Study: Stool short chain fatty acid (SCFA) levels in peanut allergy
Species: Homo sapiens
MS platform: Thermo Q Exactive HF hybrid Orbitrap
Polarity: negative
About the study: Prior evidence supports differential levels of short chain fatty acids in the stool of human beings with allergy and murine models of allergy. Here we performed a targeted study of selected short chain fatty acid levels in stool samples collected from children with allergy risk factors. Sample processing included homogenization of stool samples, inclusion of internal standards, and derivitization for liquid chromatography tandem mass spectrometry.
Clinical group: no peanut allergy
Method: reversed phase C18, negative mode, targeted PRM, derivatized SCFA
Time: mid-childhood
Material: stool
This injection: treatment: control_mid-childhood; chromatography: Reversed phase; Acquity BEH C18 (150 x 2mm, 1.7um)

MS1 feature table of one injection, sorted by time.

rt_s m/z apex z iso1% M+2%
418 305.9673 8.7e3 - - -
418 307.8565 8.0e3 - - -
418 233.0021 7.8e3 - - -
418 239.1290 6.0e3 - - -
418 235.9908 1.7e4 - - -
418 321.9121 7.2e3 - - -
418 367.1880 2.0e4 - - -
418 229.9372 7.4e3 - - -
418 215.8867 1.2e4 - - -
418 218.9633 7.5e3 - - -
418 291.8841 7.4e3 - - -
418 334.8810 6.7e3 - - -
418 187.8939 6.6e3 - - -
418 182.9768 6.5e3 - - -
418 190.9927 5.9e3 - - -
419 155.8649 1.2e4 - - -
419 442.1298 7.3e3 - - -
419 202.9181 7.0e3 - - -
419 242.8748 6.7e3 - - -
419 170.9848 7.2e3 - - -
419 252.9964 5.9e3 - - -
419 168.9054 5.5e3 - - -
419 226.9276 8.7e3 - - -
419 174.8284 5.7e3 - - -
420 208.1271 7.2e3 - - -
420 337.8894 6.1e3 - - -
420 236.8780 5.9e3 - - -
420 157.0863 5.8e3 - - -
420 298.9965 5.7e3 - - -
420 345.0384 5.5e3 - - -
420 197.0428 5.5e3 - - -
421 354.1505 6.4e3 - - -
421 159.8861 6.0e3 - - -
421 313.8725 5.6e3 - - -
421 308.9167 9.7e3 - - -
421 291.8655 7.7e3 - - -
421 265.0309 5.3e3 - - -
421 199.0021 6.1e3 - - -
421 182.8962 5.9e3 - - -
422 206.8401 7.8e3 - - -
422 265.0109 5.6e3 - - -
422 370.8870 6.1e3 - - -
422 184.8968 6.0e3 - - -
422 335.1004 2.3e4 - - -
422 235.9903 1.7e4 - - -
422 327.8597 5.5e3 - - -
423 325.8627 1.2e4 - - -
423 177.0399 8.9e3 - - -
423 311.8340 8.2e3 - - -
423 211.9924 7.2e3 - - -
423 194.8554 8.0e3 - - -
423 346.1241 6.6e3 - - -
423 197.0565 5.9e3 - - -
423 304.9143 1.2e4 - - -
423 309.8800 7.1e3 - - -
423 196.8945 5.6e3 - - -
424 294.0737 1.1e4 - - -
424 198.8850 6.3e3 - - -
424 329.8390 1.2e4 - - -
424 175.0182 6.2e3 - - -
424 296.0892 1.6e4 - - -
424 197.9399 5.5e3 - - -
424 375.8785 9.2e3 - - -
424 240.9110 7.4e3 - - -
425 318.8754 5.7e3 - - -
425 241.0389 1.4e4 - - -
426 235.9905 1.7e4 - - -
426 223.0283 1.1e4 - - -
426 174.9966 7.7e3 - - -
426 186.9984 6.7e3 - - -
426 277.0158 6.6e3 - - -
426 207.0509 8.5e3 - - -
426 326.9891 5.6e3 - - -
426 255.8579 8.3e3 - - -
427 216.9371 1.1e4 - - -
427 315.0880 7.3e3 - - -
427 226.8977 6.6e3 - - -
427 209.9211 2.1e4 - - -
427 229.8744 1.2e4 - - -
427 292.9094 6.4e3 - - -
427 295.8822 6.5e3 - - -
427 161.9350 5.6e3 - - -
428 168.0021 9.6e3 - - -
428 334.8812 6.1e3 - - -
429 157.0863 5.3e3 - - -
429 213.8796 5.4e3 - - -
429 488.8297 6.1e3 - - -
429 225.9156 1.2e4 - - -
429 362.1478 5.8e3 - - -
429 429.8605 5.5e3 - - -
430 253.8609 2.3e4 - - -
430 172.8315 6.1e3 - - -
430 342.8254 8.3e3 - - -
430 298.8878 5.6e3 - - -
430 212.0977 7.7e3 - - -
430 396.1800 6.4e3 - - -
430 187.0184 5.9e3 - - -
430 265.9511 9.7e3 - - -
430 174.8284 6.3e3 - - -
430 237.8976 6.1e3 - - -
